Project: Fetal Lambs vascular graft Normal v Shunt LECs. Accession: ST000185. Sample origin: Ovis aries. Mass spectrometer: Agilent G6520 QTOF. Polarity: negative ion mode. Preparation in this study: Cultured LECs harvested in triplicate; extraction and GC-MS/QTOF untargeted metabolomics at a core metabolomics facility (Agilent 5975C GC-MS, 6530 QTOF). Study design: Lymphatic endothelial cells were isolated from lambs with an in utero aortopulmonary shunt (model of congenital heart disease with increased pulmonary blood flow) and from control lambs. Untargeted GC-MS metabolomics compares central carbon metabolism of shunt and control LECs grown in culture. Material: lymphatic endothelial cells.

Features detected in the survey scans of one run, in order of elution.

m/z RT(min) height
584.786 13.31 1.4e3
263.028 13.33 2.3e3
769.819 13.33 2.3e3
719.762 13.33 1.9e3
179.007 13.33 1.5e3
825.224 13.33 1.4e3
564.861 13.34 1.3e3
840.722 13.34 1.3e3
434.855 13.36 4.5e3
1116.638 13.36 2.7e3
428.851 13.36 1.9e3
244.964 13.36 1.6e3
1037.656 13.36 1.5e3
844.720 13.38 4.2e3
754.082 13.38 1.9e3
789.401 13.38 1.8e3
412.823 13.38 1.7e3
222.928 13.38 1.3e3
456.836 13.39 3.7e3
1003.668 13.39 2.3e3
633.292 13.39 1.6e3
348.390 13.39 1.5e3
199.168 13.39 1.4e3
213.085 13.39 1.4e3
686.280 13.39 1.3e3
333.879 13.41 3.8e3
950.685 13.41 2.7e3
666.281 13.41 2.1e3
353.873 13.41 1.6e3
739.258 13.41 1.3e3
983.668 13.43 3.4e3
254.900 13.43 2.7e3
526.834 13.43 2.2e3
613.298 13.43 1.9e3
838.055 13.43 1.5e3
860.043 13.43 1.3e3
877.705 13.44 3.8e3
562.800 13.44 3.7e3
526.829 13.44 2.1e3
540.819 13.46 4.0e3
580.309 13.46 1.7e3
719.259 13.46 1.5e3
873.375 13.46 1.4e3
280.898 13.48 1.9e3
696.817 13.48 1.8e3
560.822 13.48 1.5e3
401.869 13.49 3.7e3
192.996 13.49 2.3e3
1089.634 13.49 2.1e3
772.248 13.49 1.5e3
221.016 13.51 4.5e3
454.875 13.51 2.6e3
263.032 13.51 2.3e3
401.368 13.51 1.9e3
683.437 13.51 1.5e3
772.237 13.51 1.3e3
931.691 13.53 3.2e3
732.089 13.53 1.5e3
895.366 13.53 1.4e3
852.712 13.53 1.3e3
897.703 13.54 3.5e3
453.849 13.54 2.2e3
908.730 13.54 1.5e3
767.412 13.54 1.4e3
971.685 13.54 1.2e3
262.929 13.56 1.4e3
498.888 13.56 1.3e3
436.853 13.56 1.2e3
249.013 13.58 2.5e3
300.894 13.58 1.3e3
256.236 13.59 1.2e3
394.850 13.61 1.3e3
336.900 13.63 1.5e3
522.845 13.63 1.4e3
180.955 13.63 1.3e3
392.854 13.66 1.4e3
242.956 13.68 3.9e3
335.898 13.68 1.6e3
348.905 13.69 2.0e3
98.952 13.69 1.6e3
348.386 13.73 1.8e3
156.954 13.73 1.5e3
441.862 13.73 1.4e3
408.854 13.74 1.4e3
235.009 13.76 2.3e3
333.881 13.78 2.1e3
840.704 13.78 1.4e3
198.965 13.79 2.9e3
246.898 13.81 1.3e3
263.035 13.83 2.3e3
268.923 13.84 1.9e3
348.908 13.86 2.1e3
242.956 13.88 4.4e3
256.914 13.88 1.8e3
185.089 13.88 1.6e3
840.698 13.88 1.4e3
179.014 13.88 1.4e3
179.009 13.89 1.4e3
252.903 13.93 2.3e3
282.251 13.93 1.2e3
352.861 13.94 1.5e3
162.961 13.96 4.2e3
212.937 13.96 1.5e3
244.964 14.04 1.8e3
244.961 14.06 1.5e3
416.889 14.08 2.6e3
263.033 14.11 1.6e3
179.005 14.13 1.5e3
628.767 14.18 1.3e3
190.949 14.21 1.7e3
82.975 14.29 1.6e3
249.011 14.34 2.3e3
192.999 14.44 2.1e3
204.967 14.48 2.6e3
522.805 14.51 2.1e3
116.962 14.53 3.2e3
270.942 14.53 2.0e3
628.770 14.54 1.7e3
179.013 14.63 1.7e3
585.849 14.63 1.3e3
413.914 14.64 4.1e3
519.877 14.64 2.0e3
307.949 14.66 4.5e3
479.884 14.66 3.9e3
535.850 14.66 1.7e3
329.931 14.66 1.4e3
346.976 14.68 3.2e3
263.952 14.68 3.2e3
189.933 14.68 2.8e3
263.035 14.68 2.5e3
452.939 14.68 2.3e3
558.903 14.68 1.9e3
283.931 14.68 1.9e3
492.933 14.68 1.6e3
201.986 14.69 4.2e3
303.011 14.69 3.7e3
222.016 14.69 3.6e3
183.975 14.69 3.2e3
323.925 14.69 2.1e3
181.959 14.69 1.8e3
257.980 14.69 1.3e3
243.995 14.71 2.6e3
495.861 14.71 2.1e3
223.969 14.71 1.4e3
389.897 14.73 2.5e3
429.886 14.73 2.3e3
246.900 14.73 1.4e3
442.109 14.76 1.6e3
400.792 14.76 1.5e3
398.799 14.76 1.4e3
162.961 14.81 2.1e3
217.003 14.83 2.7e3
176.982 14.83 2.4e3
780.028 14.83 1.3e3
252.904 14.84 1.9e3
206.914 14.88 1.4e3
409.975 14.88 1.3e3
157.123 14.89 2.5e3
372.021 14.91 2.7e3
402.792 14.91 1.3e3
366.011 14.93 1.8e3
344.031 14.93 1.7e3
176.986 14.94 2.3e3
242.961 14.94 2.3e3
394.002 14.94 2.2e3
387.995 14.96 1.6e3
256.901 14.99 1.4e3
207.067 15.03 2.7e3
179.009 15.09 1.9e3
189.943 15.14 1.3e3
414.810 15.16 1.8e3
192.992 15.18 2.1e3
244.960 15.18 2.0e3
295.042 15.19 3.4e3
472.814 15.19 2.6e3
908.053 15.19 1.4e3
249.013 15.21 3.2e3
171.138 15.21 1.7e3
179.013 15.21 1.6e3
548.145 15.21 1.4e3
393.001 15.24 1.3e3
415.023 15.26 1.8e3
538.779 15.26 1.8e3
258.919 15.26 1.3e3
192.995 15.28 2.5e3
392.006 15.28 1.8e3
480.993 15.29 1.9e3
578.770 15.29 1.3e3
398.797 15.36 1.5e3
496.969 15.38 1.7e3
312.878 15.38 1.3e3
456.973 15.39 1.2e3
414.812 15.39 1.2e3
252.902 15.41 2.2e3
367.043 15.41 1.4e3
258.914 15.41 1.4e3
351.012 15.43 4.3e3
329.089 15.43 4.0e3
351.071 15.43 2.9e3
366.982 15.43 1.3e3
